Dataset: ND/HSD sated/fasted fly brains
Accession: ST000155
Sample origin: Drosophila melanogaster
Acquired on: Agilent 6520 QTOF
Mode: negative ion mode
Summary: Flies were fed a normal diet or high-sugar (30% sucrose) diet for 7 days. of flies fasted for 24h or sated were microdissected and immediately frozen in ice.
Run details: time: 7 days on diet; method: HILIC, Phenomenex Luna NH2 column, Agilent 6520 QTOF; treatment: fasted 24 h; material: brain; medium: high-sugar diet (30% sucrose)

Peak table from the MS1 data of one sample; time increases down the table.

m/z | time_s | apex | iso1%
285.100 | 97 | 1.8e3 | -
524.274 | 97 | 1.7e3 | 26
610.555 | 97 | 1.0e3 | -
567.516 | 97 | 9.2e2 | -
122.967 | 97 | 6.5e2 | -
609.555 | 98 | 1.4e3 | -
235.180 | 98 | 1.2e3 | -
637.587 | 98 | 1.2e3 | -
568.503 | 98 | 1.1e3 | -
314.081 | 98 | 1.1e3 | -
714.414 | 98 | 9.9e2 | -
682.297 | 98 | 9.0e2 | -
297.123 | 98 | 8.2e2 | -
597.520 | 99 | 1.9e3 | -
240.059 | 99 | 1.2e3 | -
540.268 | 99 | 9.2e2 | -
225.022 | 99 | 9.1e2 | -
256.236 | 99 | 8.6e2 | -
439.328 | 99 | 6.7e2 | -
598.519 | 100 | 1.8e3 | -
575.493 | 100 | 1.7e3 | -
473.281 | 100 | 1.2e3 | -
577.567 | 100 | 1.1e3 | -
585.340 | 100 | 9.9e2 | 52
594.506 | 100 | 8.6e2 | -
529.456 | 100 | 6.4e2 | -
534.489 | 101 | 1.6e3 | -
284.272 | 101 | 1.1e3 | -
622.540 | 101 | 7.7e2 | -
580.525 | 101 | 7.1e2 | -
508.477 | 102 | 1.7e3 | -
570.467 | 102 | 1.7e3 | -
431.139 | 102 | 1.6e3 | -
679.317 | 102 | 1.3e3 | -
507.488 | 102 | 1.2e3 | -
562.515 | 102 | 1.2e3 | -
549.535 | 102 | 1.2e3 | 48
585.345 | 102 | 1.1e3 | 46
613.540 | 102 | 1.0e3 | -
364.356 | 102 | 7.9e2 | -
587.514 | 102 | 6.6e2 | -
60.994 | 102 | 6.5e2 | -
253.216 | 103 | 1.9e3 | -
242.175 | 103 | 1.8e3 | -
226.144 | 103 | 1.1e3 | -
448.134 | 103 | 9.5e2 | -
302.286 | 103 | 8.6e2 | -
261.055 | 103 | 8.3e2 | -
576.496 | 103 | 8.1e2 | -
614.533 | 103 | 6.9e2 | -
543.463 | 104 | 1.7e3 | -
208.072 | 104 | 1.6e3 | -
396.346 | 104 | 1.5e3 | -
314.077 | 104 | 1.4e3 | -
219.177 | 104 | 1.0e3 | -
535.359 | 104 | 7.9e2 | -
363.228 | 104 | 7.6e2 | -
365.242 | 104 | 6.7e2 | -
350.235 | 105 | 1.7e3 | -
334.235 | 105 | 1.6e3 | -
401.267 | 105 | 1.4e3 | -
725.512 | 105 | 1.0e3 | -
674.480 | 105 | 9.9e2 | -
669.165 | 105 | 9.6e2 | -
770.567 | 105 | 9.4e2 | -
428.344 | 105 | 8.2e2 | -
298.051 | 105 | 6.9e2 | -
313.255 | 105 | 6.7e2 | -
704.459 | 106 | 1.7e3 | 55
832.602 | 106 | 1.4e3 | 60
657.460 | 106 | 1.4e3 | -
831.600 | 106 | 1.3e3 | -
828.576 | 106 | 1.3e3 | 77
691.463 | 106 | 1.2e3 | 49
802.559 | 106 | 1.1e3 | -
395.224 | 106 | 1.1e3 | -
688.465 | 106 | 9.0e2 | -
720.458 | 106 | 9.0e2 | -
423.150 | 106 | 8.4e2 | -
645.117 | 106 | 8.0e2 | -
690.473 | 106 | 7.8e2 | -
392.245 | 106 | 7.2e2 | -
704.468 | 107 | 1.7e3 | -
756.551 | 107 | 1.3e3 | -
675.471 | 107 | 1.2e3 | 46
768.543 | 107 | 1.2e3 | -
399.245 | 107 | 6.9e2 | -
852.537 | 108 | 1.4e3 | -
719.463 | 108 | 1.0e3 | -
878.552 | 108 | 8.1e2 | -
876.541 | 108 | 7.5e2 | -
582.348 | 109 | 1.6e3 | -
193.054 | 109 | 1.2e3 | -
556.323 | 109 | 1.2e3 | -
275.106 | 109 | 7.6e2 | -
409.211 | 109 | 6.9e2 | -
578.340 | 110 | 1.7e3 | 49
681.298 | 110 | 1.6e3 | -
554.326 | 110 | 1.5e3 | -
552.329 | 110 | 1.4e3 | -
120.038 | 110 | 1.1e3 | -
784.579 | 110 | 7.7e2 | -
60.018 | 110 | 7.1e2 | -
407.212 | 110 | 6.7e2 | -
880.572 | 110 | 6.6e2 | -
247.048 | 111 | 1.7e3 | -
285.098 | 111 | 1.6e3 | -
253.037 | 111 | 1.1e3 | -
204.913 | 111 | 9.4e2 | -
177.039 | 111 | 8.7e2 | -
209.068 | 111 | 7.9e2 | -
670.456 | 111 | 7.0e2 | -
338.269 | 112 | 1.8e3 | -
391.202 | 112 | 1.6e3 | -
685.527 | 112 | 1.5e3 | -
720.489 | 112 | 1.4e3 | -
242.177 | 112 | 1.4e3 | -
721.479 | 112 | 1.3e3 | -
277.223 | 112 | 1.2e3 | -
734.474 | 112 | 1.2e3 | -
854.554 | 112 | 1.1e3 | -
192.901 | 112 | 9.3e2 | -
828.562 | 112 | 8.3e2 | -
315.077 | 112 | 8.0e2 | -
373.049 | 112 | 7.9e2 | -
807.996 | 112 | 7.0e2 | -
631.483 | 113 | 1.8e3 | -
700.511 | 113 | 1.8e3 | -
657.492 | 113 | 1.7e3 | 55
176.983 | 113 | 1.4e3 | -
754.567 | 113 | 1.4e3 | -
473.279 | 113 | 1.3e3 | -
826.528 | 113 | 1.2e3 | 52
710.476 | 113 | 9.0e2 | -
796.538 | 113 | 8.4e2 | -
253.028 | 113 | 8.1e2 | -
59.085 | 113 | 6.7e2 | -
141.016 | 114 | 2.0e3 | -
176.981 | 114 | 1.4e3 | -
431.141 | 114 | 1.2e3 | -
176.929 | 114 | 1.0e3 | -
286.910 | 114 | 9.1e2 | -
633.496 | 114 | 7.3e2 | -
361.196 | 114 | 6.7e2 | -
188.938 | 115 | 9.3e2 | -
568.507 | 115 | 8.6e2 | -
254.958 | 115 | 8.4e2 | -
360.193 | 115 | 7.8e2 | -
597.515 | 116 | 1.3e3 | -
385.182 | 116 | 1.3e3 | -
114.926 | 116 | 7.7e2 | -
293.176 | 117 | 1.1e3 | -
800.496 | 117 | 8.8e2 | 49
240.059 | 118 | 1.3e3 | -
654.576 | 118 | 1.1e3 | -
720.474 | 118 | 7.2e2 | -
823.585 | 119 | 1.2e3 | -
315.269 | 119 | 8.4e2 | -
284.274 | 119 | 6.9e2 | -
411.272 | 120 | 1.1e3 | -
389.277 | 120 | 1.1e3 | -
225.019 | 120 | 1.0e3 | -
394.216 | 120 | 9.2e2 | -
587.508 | 120 | 9.0e2 | -
360.200 | 120 | 7.9e2 | -
850.503 | 120 | 7.3e2 | -
256.232 | 120 | 6.8e2 | -
725.511 | 121 | 1.3e3 | -
525.276 | 121 | 6.5e2 | -
122.967 | 122 | 1.4e3 | -
396.347 | 122 | 1.3e3 | -
224.028 | 122 | 1.2e3 | -
701.507 | 122 | 1.2e3 | -
655.578 | 122 | 1.1e3 | -
210.917 | 122 | 1.1e3 | -
653.591 | 122 | 1.0e3 | -
256.238 | 122 | 9.1e2 | -
616.509 | 122 | 8.6e2 | -
853.539 | 122 | 8.3e2 | -
802.563 | 122 | 8.1e2 | -
637.588 | 122 | 6.9e2 | -
578.564 | 122 | 6.5e2 | -
277.229 | 123 | 1.8e3 | -
156.948 | 123 | 1.4e3 | -
562.516 | 123 | 1.2e3 | -
364.225 | 123 | 1.1e3 | -
134.974 | 123 | 1.0e3 | -
767.533 | 123 | 9.0e2 | -
622.545 | 123 | 6.8e2 | -
759.565 | 123 | 6.5e2 | -
253.093 | 124 | 1.9e3 | -
795.558 | 124 | 1.8e3 | 44
654.583 | 124 | 1.4e3 | -
199.159 | 124 | 1.3e3 | -
311.239 | 124 | 1.1e3 | -
394.226 | 124 | 9.8e2 | -
529.460 | 124 | 8.7e2 | -
618.515 | 124 | 8.6e2 | -
371.069 | 124 | 8.5e2 | -
762.525 | 124 | 8.2e2 | -
582.348 | 124 | 8.0e2 | -
214.144 | 124 | 7.3e2 | -
734.413 | 124 | 6.8e2 | -
596.333 | 125 | 2.0e3 | -
342.252 | 125 | 1.9e3 | -
585.511 | 125 | 1.7e3 | 50
297.047 | 125 | 1.6e3 | -
226.149 | 125 | 1.2e3 | -
615.532 | 125 | 1.1e3 | -
784.566 | 125 | 1.0e3 | 47
401.271 | 125 | 9.9e2 | -
672.467 | 125 | 9.1e2 | -
614.538 | 125 | 8.9e2 | -
540.272 | 125 | 8.7e2 | -
367.340 | 125 | 8.0e2 | -
805.561 | 125 | 7.4e2 | -
182.152 | 125 | 7.2e2 | -
386.181 | 125 | 6.8e2 | -
389.265 | 126 | 1.5e3 | -
534.489 | 126 | 1.2e3 | -
247.045 | 126 | 1.1e3 | -
782.568 | 126 | 1.1e3 | -
299.037 | 126 | 1.1e3 | -
806.565 | 126 | 9.3e2 | -
241.058 | 126 | 8.8e2 | -
351.238 | 126 | 8.0e2 | -
59.085 | 126 | 7.6e2 | -
780.550 | 126 | 7.2e2 | -
310.306 | 127 | 1.8e3 | -
138.941 | 127 | 1.6e3 | -
723.492 | 127 | 1.4e3 | -
549.534 | 127 | 1.3e3 | -
546.457 | 127 | 1.3e3 | -
201.124 | 127 | 1.1e3 | -
590.505 | 127 | 1.0e3 | -
309.222 | 127 | 9.4e2 | -
368.235 | 127 | 9.3e2 | -
856.567 | 127 | 7.5e2 | -
780.540 | 127 | 6.9e2 | -
396.217 | 127 | 6.8e2 | -
334.307 | 127 | 6.8e2 | -
527.448 | 127 | 6.4e2 | -
673.477 | 128 | 2.0e3 | 52
386.256 | 128 | 1.7e3 | -
613.541 | 128 | 1.6e3 | -
830.596 | 128 | 1.6e3 | 51
508.479 | 128 | 1.3e3 | -
712.308 | 128 | 1.3e3 | -
321.216 | 128 | 1.3e3 | -
545.459 | 128 | 1.2e3 | -
200.132 | 128 | 1.1e3 | -
291.217 | 128 | 1.1e3 | -
576.492 | 128 | 1.1e3 | -
350.300 | 128 | 1.0e3 | -
616.517 | 128 | 9.2e2 | -
667.317 | 128 | 9.0e2 | -
417.257 | 128 | 8.9e2 | -
431.139 | 128 | 7.8e2 | -
802.554 | 128 | 7.7e2 | -
661.504 | 128 | 7.1e2 | -
336.491 | 128 | 6.7e2 | -
808.571 | 128 | 6.7e2 | -
539.520 | 128 | 6.6e2 | -
832.584 | 129 | 2.0e3 | 45
544.454 | 129 | 1.9e3 | -
355.168 | 129 | 1.5e3 | -
524.276 | 129 | 1.5e3 | 43
395.217 | 129 | 1.5e3 | -
316.245 | 129 | 1.4e3 | -
326.234 | 129 | 1.3e3 | -
806.572 | 129 | 1.1e3 | -
358.281 | 129 | 1.1e3 | -
210.149 | 129 | 1.1e3 | -
588.484 | 129 | 1.1e3 | -
653.299 | 129 | 1.0e3 | -
858.583 | 129 | 9.8e2 | -
860.599 | 129 | 9.3e2 | -
371.259 | 129 | 8.8e2 | -
306.208 | 129 | 8.6e2 | -
417.316 | 129 | 8.3e2 | -
660.489 | 129 | 7.5e2 | -
315.079 | 129 | 7.2e2 | -
196.134 | 129 | 7.2e2 | -
566.350 | 129 | 6.7e2 | -
368.322 | 129 | 6.5e2 | -
235.173 | 129 | 6.4e2 | -
364.221 | 130 | 1.9e3 | -
387.268 | 130 | 1.4e3 | -
394.218 | 130 | 1.3e3 | -
232.920 | 130 | 1.2e3 | -
215.140 | 130 | 1.1e3 | -
577.563 | 130 | 1.0e3 | -
392.232 | 130 | 8.6e2 | -
732.524 | 130 | 8.4e2 | -
860.609 | 130 | 8.2e2 | -
404.293 | 130 | 8.0e2 | -
318.240 | 130 | 6.7e2 | -
242.175 | 131 | 1.9e3 | -
758.568 | 131 | 1.8e3 | -
227.201 | 131 | 1.7e3 | -
698.466 | 131 | 1.7e3 | -
402.311 | 131 | 1.7e3 | -
538.516 | 131 | 1.5e3 | -
311.227 | 131 | 1.5e3 | -
326.236 | 131 | 1.4e3 | -
315.271 | 131 | 1.3e3 | -
1041.034 | 131 | 9.6e2 | -
331.224 | 131 | 9.5e2 | -
415.241 | 131 | 8.9e2 | -
754.558 | 131 | 8.2e2 | -
669.451 | 131 | 6.7e2 | -
575.490 | 132 | 1.9e3 | 47
812.543 | 132 | 1.8e3 | 58
352.246 | 132 | 1.3e3 | -
149.004 | 132 | 1.2e3 | -
187.113 | 132 | 1.1e3 | -
786.537 | 132 | 8.3e2 | -
365.230 | 132 | 8.3e2 | -
557.481 | 132 | 7.7e2 | -
347.215 | 132 | 6.5e2 | -
302.284 | 133 | 1.3e3 | -
590.492 | 133 | 9.7e2 | -
645.462 | 133 | 8.0e2 | -
388.271 | 134 | 1.6e3 | -
375.206 | 134 | 1.5e3 | -
299.030 | 134 | 1.0e3 | -
226.145 | 134 | 9.7e2 | -
401.264 | 134 | 8.7e2 | -
759.576 | 134 | 8.0e2 | -
368.234 | 134 | 7.5e2 | -
587.514 | 134 | 6.6e2 | -
333.234 | 135 | 1.5e3 | -
698.482 | 135 | 1.3e3 | -
704.461 | 135 | 1.1e3 | 53
782.557 | 135 | 7.2e2 | -
219.175 | 136 | 1.9e3 | -
363.219 | 136 | 9.3e2 | -
149.008 | 137 | 1.0e3 | -
331.231 | 137 | 9.1e2 | -
256.238 | 137 | 8.0e2 | -
352.243 | 138 | 1.2e3 | -
123.011 | 139 | 2.0e3 | -
411.273 | 139 | 9.9e2 | -
723.499 | 140 | 6.4e2 | -
575.486 | 141 | 9.1e2 | -
297.050 | 142 | 1.1e3 | -
201.126 | 142 | 8.5e2 | -
415.297 | 143 | 8.8e2 | -
254.905 | 143 | 7.7e2 | -
316.240 | 144 | 1.0e3 | -
362.210 | 145 | 1.8e3 | -
395.215 | 145 | 1.7e3 | -
375.207 | 145 | 1.7e3 | -
380.217 | 145 | 1.6e3 | -
333.236 | 145 | 1.5e3 | -
324.228 | 145 | 1.4e3 | -
333.137 | 145 | 8.2e2 | -
135.044 | 145 | 6.4e2 | -
380.219 | 146 | 1.7e3 | 38
340.230 | 146 | 1.0e3 | -
193.056 | 146 | 8.3e2 | -
399.247 | 146 | 7.5e2 | -
284.270 | 146 | 7.3e2 | -
795.555 | 146 | 6.9e2 | -
61.989 | 146 | 6.8e2 | -
366.231 | 147 | 1.5e3 | -
365.229 | 147 | 1.3e3 | -
337.214 | 147 | 1.2e3 | -
208.133 | 147 | 9.7e2 | -
411.216 | 147 | 7.1e2 | -
727.994 | 148 | 1.4e3 | -
409.211 | 148 | 1.4e3 | -
447.133 | 148 | 1.1e3 | -
1016.991 | 148 | 9.6e2 | -
827.986 | 148 | 8.1e2 | -
1042.041 | 148 | 7.6e2 | -
623.565 | 148 | 6.6e2 | -
115.076 | 149 | 1.7e3 | -
200.135 | 149 | 1.3e3 | -
168.962 | 149 | 1.1e3 | -
261.061 | 149 | 9.4e2 | -
855.974 | 149 | 9.1e2 | -
396.219 | 149 | 7.6e2 | -
335.228 | 149 | 7.1e2 | -
581.957 | 149 | 7.0e2 | -
349.229 | 150 | 1.2e3 | -
149.003 | 150 | 1.2e3 | -
258.921 | 150 | 9.7e2 | -
352.856 | 150 | 9.5e2 | -
336.898 | 150 | 8.5e2 | -
382.215 | 150 | 8.4e2 | -
174.955 | 151 | 1.8e3 | -
232.924 | 151 | 1.8e3 | -
292.890 | 151 | 1.5e3 | -
161.028 | 151 | 1.2e3 | -
112.984 | 151 | 9.8e2 | -
321.212 | 151 | 8.4e2 | -
261.058 | 151 | 7.6e2 | -
121.030 | 152 | 1.3e3 | -
181.134 | 152 | 1.2e3 | -
